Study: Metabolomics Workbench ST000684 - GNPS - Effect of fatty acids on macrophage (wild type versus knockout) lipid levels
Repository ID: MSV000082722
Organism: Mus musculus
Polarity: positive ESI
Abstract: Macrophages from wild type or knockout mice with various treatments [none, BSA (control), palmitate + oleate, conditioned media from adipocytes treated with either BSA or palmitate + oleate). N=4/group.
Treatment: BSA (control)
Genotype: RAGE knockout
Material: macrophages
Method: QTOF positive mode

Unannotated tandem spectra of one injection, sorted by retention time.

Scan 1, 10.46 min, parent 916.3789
m/z	norm. int. %
913.4139	2
614.8954	8
613.8923	53
612.8862	99
611.8797	100
610.8742	16
609.9241	1

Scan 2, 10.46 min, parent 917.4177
m/z	norm. int. %
914.4188	2
615.8991	1
614.8981	15
613.8928	82
612.8866	100
611.8810	20
610.8826	2

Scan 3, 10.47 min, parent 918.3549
m/z	norm. int. %
918.3519	100
915.4206	2
615.8975	2
614.8995	22
613.8920	76
612.8873	21
611.9282	1
611.8802	1

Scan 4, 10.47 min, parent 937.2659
m/z	norm. int. %
937.2736	100
934.2897	1
920.8792	1
918.7924	1
918.3281	1
879.7477	1
879.6797	1
855.7778	1
855.7470	1
633.6371	1
614.9101	1
614.8766	1
613.8911	3

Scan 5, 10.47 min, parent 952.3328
m/z	norm. int. %
952.3188	100
935.8069	32
935.7755	19
908.7405	14
875.5980	33
867.7365	61
845.5443	80
679.5452	16
653.5446	52
621.3052	19
621.2856	17
607.5566	42
606.5518	58
605.5591	24

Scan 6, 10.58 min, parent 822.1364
m/z	norm. int. %
805.7824	18
805.7523	18
805.6859	22
797.8158	20
797.7985	57
797.7761	42
755.7462	21
735.5718	25
577.5304	19
577.5040	27
551.5027	61
550.5188	50
549.4890	100
523.4688	45

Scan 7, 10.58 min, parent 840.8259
m/z	norm. int. %
840.8263	100
838.1439	1
767.7478	1
655.5666	1
567.5571	76
566.5461	5
553.5096	1
552.5060	6
551.5040	42
239.2356	1

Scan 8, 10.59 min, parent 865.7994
m/z	norm. int. %
865.8040	100
855.7430	1
606.5565	1
593.5704	1
592.5617	12
591.5310	2
578.5225	4
577.5180	10
567.5542	1
566.5464	12
565.5210	2
537.5167	1
59.0623	7

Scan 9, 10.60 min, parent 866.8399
m/z	norm. int. %
849.8076	3
593.5723	94
592.5588	6
579.5308	8
578.5174	13
577.5186	88
567.5566	100
566.5447	7
59.0626	9

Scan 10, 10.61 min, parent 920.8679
m/z	norm. int. %
920.8591	100
907.7717	3
885.8441	9
855.7468	1
830.6450	1
826.8339	1
797.7859	2
782.7626	2
615.9232	1
615.8959	1
577.5106	1
551.5084	2
88.1132	11
59.0624	1

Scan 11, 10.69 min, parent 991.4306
m/z	norm. int. %
991.4346	100
956.9985	4
956.8408	4
933.7838	19
933.7269	8
931.7184	5
931.1778	4
909.8265	4
909.7695	4
827.8425	4
797.7923	5
718.6461	7
551.4928	4
59.0622	5

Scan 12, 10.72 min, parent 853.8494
m/z	norm. int. %
851.0979	2
780.7623	6
714.7146	2
608.5659	1
580.5380	100
579.5349	60
566.5210	3
565.5197	1
552.5072	71
551.5032	43
239.2366	2

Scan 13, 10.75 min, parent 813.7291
m/z	norm. int. %
811.0935	6
795.6827	14
740.7347	21
740.7014	31
739.7332	10
739.7160	11
709.4222	7
629.5502	23
628.5369	100
627.5292	14
606.5437	6
341.2977	7
207.9982	7
184.0731	62

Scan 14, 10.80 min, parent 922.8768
m/z	norm. int. %
922.8740	100
887.8790	1
887.7299	1
883.7747	2
873.8616	1
826.8275	1
665.5535	1
651.5372	1
618.6636	1
580.5552	1
579.5236	1
551.5084	1
88.1126	10
59.0622	1

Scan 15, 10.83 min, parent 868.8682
m/z	norm. int. %
866.0460	2
595.5733	1
582.5444	2
581.5390	100
580.5368	95
579.5340	53
578.6865	1
254.2550	2
253.2533	2

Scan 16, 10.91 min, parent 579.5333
m/z	norm. int. %
579.5344	100
302.1435	1
301.1414	70
253.2524	2

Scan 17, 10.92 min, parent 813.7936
m/z	norm. int. %
813.8036	100
796.7832	4
796.7580	2
740.7018	2
629.5472	3
628.5385	6
554.5098	3
553.5086	7
552.5190	1
540.5327	26
539.5287	40
538.5302	17
537.5312	6
184.0738	5

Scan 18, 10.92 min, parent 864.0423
m/z	norm. int. %
847.7961	2
846.8004	26
618.5951	3
604.5381	8
592.5779	5
591.5701	9
590.5604	100
589.5530	41
578.5238	18
577.5223	9
565.5462	4
564.5433	91
563.5369	47
538.5211	3

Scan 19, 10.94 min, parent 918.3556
m/z	norm. int. %
918.3508	100
659.6059	6
647.5957	26
645.5752	9
631.5771	9
619.5647	35
617.5601	16
614.8943	10
613.8934	69
607.5620	6
605.5667	8
605.5402	6
603.5387	10
591.5308	10

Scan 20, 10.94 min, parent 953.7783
m/z	norm. int. %
953.7777	73
950.7973	3
936.8705	13
935.9503	3
906.8542	4
885.8057	3
872.7623	2
871.7720	100
868.8026	3
846.5767	3
680.6274	24
679.6213	7
552.5120	4
551.5043	3

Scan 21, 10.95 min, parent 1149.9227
m/z	norm. int. %
1149.9211	22
1090.7596	2
1086.8765	3
872.8170	3
872.7651	8
871.7704	100
579.5216	1
301.1416	4

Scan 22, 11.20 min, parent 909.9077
m/z	norm. int. %
836.8218	6
664.6342	9
663.6303	3
650.6162	3
636.6006	87
635.5974	36
608.5682	100
607.5648	48
580.5378	47
579.5325	27
552.5071	16
551.5029	10
524.4734	6
523.4707	4

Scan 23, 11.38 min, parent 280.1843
m/z	norm. int. %
206.0893	15
205.0857	6
150.0264	100
149.0231	100
122.0317	4
121.0283	5
93.0339	1

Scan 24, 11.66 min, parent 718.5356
m/z	norm. int. %
718.5400	49
701.5060	6
603.5337	100
577.5198	11
184.0731	2

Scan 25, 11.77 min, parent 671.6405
m/z	norm. int. %
671.6461	100
635.6011	2
635.1031	3
573.4868	97
551.5041	74
415.2260	2
393.2983	16
301.1436	2
239.2369	2
123.1170	2
120.9651	3

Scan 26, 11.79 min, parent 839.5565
m/z	norm. int. %
801.3936	4
792.5522	19
774.5468	20
762.5121	30
743.4550	6
735.4170	4
721.4637	6
700.1768	4
654.5551	100
653.5601	10
566.5563	14
551.5095	7
522.2662	4
449.3591	16

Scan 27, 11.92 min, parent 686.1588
m/z	norm. int. %
686.1624	100
650.1194	1
649.6144	2
588.5145	1
408.3120	4
391.2849	93
296.1901	1
279.1594	34
261.1490	4
205.0852	8
167.0332	7
149.0226	27
123.1169	2
113.1323	2

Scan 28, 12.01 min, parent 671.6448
m/z	norm. int. %
671.6444	100
635.6025	3
635.1057	3
573.4854	64
551.5021	50
433.2281	2
393.2953	5
123.1159	2
120.9662	1

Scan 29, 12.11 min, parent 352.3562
m/z	norm. int. %
352.3574	82
279.0942	2
149.0237	1
88.1127	2
86.0972	1
74.0979	100

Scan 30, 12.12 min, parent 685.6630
m/z	norm. int. %
685.6591	100
649.6125	1
649.1195	2
649.0958	1
587.5085	2
587.4816	1
565.5460	2
468.4172	1
440.3842	1
439.3663	1
391.2871	2
279.1655	1
149.0228	1
123.1158	2
